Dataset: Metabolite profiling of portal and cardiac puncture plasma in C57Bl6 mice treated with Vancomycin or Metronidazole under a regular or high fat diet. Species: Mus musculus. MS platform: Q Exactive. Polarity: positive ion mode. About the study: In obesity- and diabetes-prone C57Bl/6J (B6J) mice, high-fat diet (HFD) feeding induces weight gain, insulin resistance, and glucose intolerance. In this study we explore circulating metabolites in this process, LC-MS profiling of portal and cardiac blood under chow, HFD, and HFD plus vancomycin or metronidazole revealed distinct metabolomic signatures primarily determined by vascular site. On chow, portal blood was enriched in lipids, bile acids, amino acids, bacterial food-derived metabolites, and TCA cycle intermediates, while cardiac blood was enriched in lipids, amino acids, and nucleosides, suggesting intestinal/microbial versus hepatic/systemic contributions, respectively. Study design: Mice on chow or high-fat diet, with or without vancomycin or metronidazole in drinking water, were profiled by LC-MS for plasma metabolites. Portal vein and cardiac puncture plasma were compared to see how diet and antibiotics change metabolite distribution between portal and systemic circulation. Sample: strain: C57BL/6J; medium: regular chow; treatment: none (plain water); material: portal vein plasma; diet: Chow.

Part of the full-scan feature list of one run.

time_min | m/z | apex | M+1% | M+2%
1.39 | 314.883 | 2.8e5 | - | -
1.39 | 504.792 | 2.5e5 | - | -
1.40 | 508.788 | 4.5e5 | - | -
1.41 | 308.890 | 2.9e5 | - | -
1.41 | 409.838 | 2.5e5 | - | -
1.41 | 116.984 | 8.0e5 | - | -
1.46 | 144.981 | 2.4e5 | - | -
1.47 | 300.199 | 3.8e5 | - | -
1.50 | 144.981 | 7.5e5 | - | -
1.50 | 146.979 | 3.9e5 | - | -
1.50 | 161.132 | 3.6e5 | - | -
1.50 | 79.021 | 3.3e5 | - | -
1.50 | 688.597 | 2.1e6 | 50 | -
1.50 | 269.224 | 1.7e6 | 22 | 2
1.51 | 367.333 | 3.5e5 | 27 | -
1.51 | 243.209 | 2.4e5 | - | -
1.52 | 666.613 | 1.4e6 | 53 | 13
1.52 | 532.437 | 8.0e5 | - | -
1.52 | 397.380 | 2.7e5 | 33 | -
1.52 | 135.116 | 2.7e5 | 12 | -
1.52 | 147.116 | 2.5e5 | - | -
1.52 | 383.364 | 6.1e5 | 31 | -
1.52 | 610.179 | 5.0e5 | 56 | 33
1.52 | 776.224 | 4.8e5 | - | -
1.52 | 777.225 | 4.3e5 | 60 | 39
1.52 | 515.410 | 3.1e5 | - | -
1.52 | 684.197 | 3.0e5 | 53 | 37
1.52 | 684.549 | 2.8e5 | - | -
1.52 | 175.147 | 2.6e5 | - | -
1.53 | 533.440 | 2.9e5 | 19 | -
1.54 | 682.534 | 3.7e5 | 53 | -
1.54 | 634.536 | 2.8e5 | 46 | -
1.54 | 536.163 | 1.1e6 | 45 | 29
1.54 | 702.207 | 7.7e5 | 63 | 43
1.55 | 680.474 | 2.1e6 | 48 | 11
1.55 | 628.190 | 9.9e5 | 58 | 38
1.55 | 638.332 | 6.9e5 | 39 | 11
1.55 | 621.305 | 5.0e5 | 37 | 9
1.55 | 219.173 | 4.9e5 | - | -
1.55 | 636.551 | 4.1e5 | 52 | -
1.55 | 658.536 | 3.0e5 | - | -
1.55 | 708.505 | 2.8e5 | 53 | -
1.55 | 780.309 | 2.3e5 | - | -
1.56 | 659.402 | 2.3e5 | 52 | -
1.57 | 371.098 | 1.2e6 | 27 | 19
1.57 | 419.313 | 9.1e5 | 28 | -
1.57 | 554.172 | 8.7e5 | 45 | 34
1.57 | 447.344 | 8.4e5 | 32 | -
1.57 | 660.463 | 4.1e5 | 35 | -
1.57 | 516.425 | 3.0e5 | 44 | -
1.57 | 688.494 | 3.0e5 | 37 | -
1.57 | 637.300 | 1.9e6 | 35 | 8
1.57 | 391.281 | 1.9e6 | 26 | 5
1.57 | 371.313 | 1.4e6 | 23 | 3
1.57 | 486.188 | 1.0e6 | 32 | 6
1.57 | 531.271 | 4.6e5 | 42 | 10
1.57 | 488.392 | 3.4e5 | 29 | -
1.57 | 682.357 | 3.2e5 | 50 | -
1.57 | 388.339 | 2.8e5 | 26 | -
1.58 | 149.023 | 8.0e5 | - | -
1.58 | 223.062 | 5.7e5 | - | -
1.58 | 548.298 | 3.7e5 | 51 | -
1.58 | 363.250 | 6.7e5 | 25 | -
1.58 | 502.407 | 3.2e5 | 37 | -
1.58 | 297.080 | 2.9e5 | - | -
1.58 | 445.117 | 2.5e5 | 34 | -
1.59 | 393.203 | 3.0e5 | 24 | -
1.59 | 202.016 | 5.9e5 | - | -
1.59 | 758.498 | 4.7e5 | 45 | -
1.59 | 377.226 | 4.0e5 | 20 | -
1.59 | 632.432 | 3.6e5 | 42 | -
1.59 | 463.128 | 3.1e5 | 36 | 35
1.59 | 248.021 | 2.9e5 | - | -
1.59 | 646.447 | 2.8e5 | 50 | -
1.59 | 457.349 | 2.6e5 | - | -
1.59 | 702.472 | 2.3e5 | 45 | -
1.60 | 172.114 | 1.1e6 | 9 | -
1.60 | 474.376 | 6.3e5 | 48 | 14
1.60 | 572.412 | 4.0e5 | 35 | -
1.60 | 420.329 | 7.7e5 | 26 | -
1.60 | 460.360 | 7.2e5 | 34 | -
1.60 | 546.398 | 3.4e5 | 37 | -
1.60 | 731.471 | 2.7e5 | - | -
1.60 | 353.118 | 2.4e5 | - | -
1.61 | 558.396 | 2.6e6 | 33 | -
1.61 | 746.498 | 5.3e5 | 39 | -
1.61 | 416.307 | 5.1e5 | - | -
1.61 | 733.486 | 2.5e5 | - | -
1.61 | 544.382 | 2.4e6 | 31 | -
1.61 | 446.345 | 6.9e5 | - | -
1.61 | 443.334 | 2.9e5 | - | -
1.62 | 618.416 | 4.4e5 | 38 | -
1.62 | 432.329 | 3.4e6 | 24 | -
1.62 | 718.467 | 3.0e6 | 38 | 11
1.62 | 415.303 | 2.8e6 | - | -
1.62 | 518.367 | 1.5e6 | 32 | -
1.62 | 730.468 | 5.9e5 | - | -
1.62 | 397.292 | 5.8e5 | 27 | -
1.62 | 518.402 | 5.2e5 | 37 | -
1.62 | 732.483 | 5.1e5 | - | -
1.62 | 204.086 | 5.0e5 | - | -
1.62 | 744.483 | 4.9e5 | 43 | -
1.62 | 401.287 | 4.7e5 | - | -
1.62 | 501.376 | 4.2e5 | 38 | -
1.62 | 535.321 | 4.1e5 | 44 | -
1.62 | 337.141 | 3.7e5 | - | -
1.62 | 429.319 | 3.6e5 | - | -
1.62 | 444.329 | 3.2e5 | - | -
1.62 | 458.344 | 3.2e5 | 28 | -
1.62 | 723.423 | 2.6e5 | 40 | -
1.62 | 590.386 | 9.7e5 | 34 | -
1.62 | 279.157 | 8.5e5 | 20 | -
1.62 | 413.287 | 8.2e5 | 23 | -
1.62 | 150.054 | 5.6e5 | - | -
1.62 | 512.282 | 4.4e5 | - | -
1.62 | 205.085 | 2.5e5 | - | -
1.62 | 251.045 | 2.3e5 | - | -
1.62 | 533.384 | 2.1e5 | - | -
1.62 | 222.096 | 2.1e5 | - | -
1.63 | 704.451 | 9.7e5 | 39 | 14
1.63 | 556.271 | 6.5e5 | 34 | -
1.63 | 418.314 | 5.9e5 | - | -
1.63 | 430.313 | 2.1e6 | 26 | -
1.63 | 790.524 | 1.7e6 | 53 | 14
1.63 | 182.080 | 1.4e6 | - | -
1.63 | 506.236 | 1.1e6 | 31 | -
1.63 | 199.168 | 9.1e5 | - | -
1.63 | 490.371 | 6.0e5 | 37 | -
1.63 | 507.290 | 3.9e5 | - | -
1.63 | 330.261 | 3.5e5 | - | -
1.63 | 668.250 | 3.2e5 | 29 | -
1.63 | 528.350 | 2.2e5 | - | -
1.64 | 163.074 | 2.3e6 | 9 | -
1.64 | 416.296 | 1.3e6 | 27 | -
1.64 | 343.151 | 9.1e5 | 28 | -
1.64 | 781.463 | 5.1e5 | 47 | -
1.64 | 299.256 | 4.4e5 | - | -
1.64 | 360.178 | 4.2e5 | - | -
1.64 | 116.052 | 3.3e5 | - | -
1.64 | 473.344 | 2.7e5 | - | -
1.64 | 474.303 | 3.8e6 | 28 | -
1.64 | 690.436 | 2.8e6 | 42 | 11
1.64 | 716.452 | 1.8e6 | 46 | -
1.64 | 321.164 | 6.8e5 | - | -
1.64 | 387.271 | 6.3e5 | - | -
1.64 | 504.278 | 2.7e5 | - | -
1.64 | 695.391 | 2.4e5 | - | -
1.65 | 762.492 | 3.0e6 | 37 | 12
1.65 | 404.298 | 1.9e6 | 28 | -
1.65 | 688.421 | 1.4e6 | 43 | -
1.65 | 402.282 | 1.1e6 | 26 | -
1.65 | 702.436 | 9.8e5 | 37 | -
1.65 | 264.052 | 9.1e5 | - | -
1.65 | 227.199 | 8.8e5 | - | -
1.65 | 446.271 | 8.5e5 | 24 | -
1.65 | 562.356 | 6.9e5 | 32 | -
1.65 | 373.256 | 6.5e5 | - | -
1.65 | 604.402 | 5.4e5 | 33 | -
1.65 | 445.365 | 4.3e5 | - | -
1.65 | 387.308 | 3.6e5 | - | -
1.65 | 385.256 | 3.4e5 | - | -
1.65 | 704.487 | 3.2e5 | - | -
1.65 | 476.355 | 3.1e5 | - | -
1.65 | 501.340 | 3.1e5 | - | -
1.65 | 616.401 | 3.1e5 | 35 | -
1.65 | 164.033 | 2.9e5 | - | -
1.65 | 171.137 | 2.7e5 | - | -
1.65 | 269.097 | 2.6e5 | - | -
1.65 | 455.334 | 2.6e5 | - | -
1.65 | 281.245 | 2.4e5 | - | -
1.65 | 531.403 | 9.9e5 | 39 | -
1.65 | 443.309 | 8.1e5 | 27 | -
1.65 | 390.282 | 7.3e5 | - | -
1.65 | 184.096 | 6.6e5 | - | -
1.65 | 388.266 | 6.1e5 | - | -
1.65 | 149.059 | 4.4e5 | - | -
1.65 | 325.235 | 3.8e5 | - | -
1.65 | 774.493 | 3.3e5 | 48 | -
1.65 | 662.442 | 3.2e5 | - | -
1.65 | 86.277 | 2.8e5 | - | -
1.65 | 602.385 | 2.5e5 | 37 | -
1.65 | 315.120 | 2.2e5 | - | -
1.65 | 225.184 | 2.1e5 | - | -
1.66 | 490.335 | 3.7e6 | 32 | 6
1.66 | 446.307 | 2.4e6 | 26 | -
1.66 | 662.406 | 2.0e6 | 33 | 9
1.66 | 734.462 | 1.6e6 | 43 | -
1.66 | 676.420 | 1.5e6 | 44 | 12
1.66 | 504.351 | 1.2e6 | 35 | -
1.66 | 674.405 | 7.2e5 | 41 | -
1.66 | 376.267 | 6.7e5 | 23 | -
1.66 | 604.437 | 4.5e5 | 39 | -
1.66 | 487.324 | 4.4e5 | - | -
1.66 | 676.456 | 4.2e5 | 40 | -
1.66 | 548.342 | 3.7e5 | - | -
1.66 | 279.230 | 3.3e5 | - | -
1.66 | 578.255 | 3.1e5 | - | -
1.66 | 295.224 | 2.9e5 | - | -
1.66 | 648.426 | 2.8e5 | - | -
1.66 | 269.246 | 2.5e5 | - | -
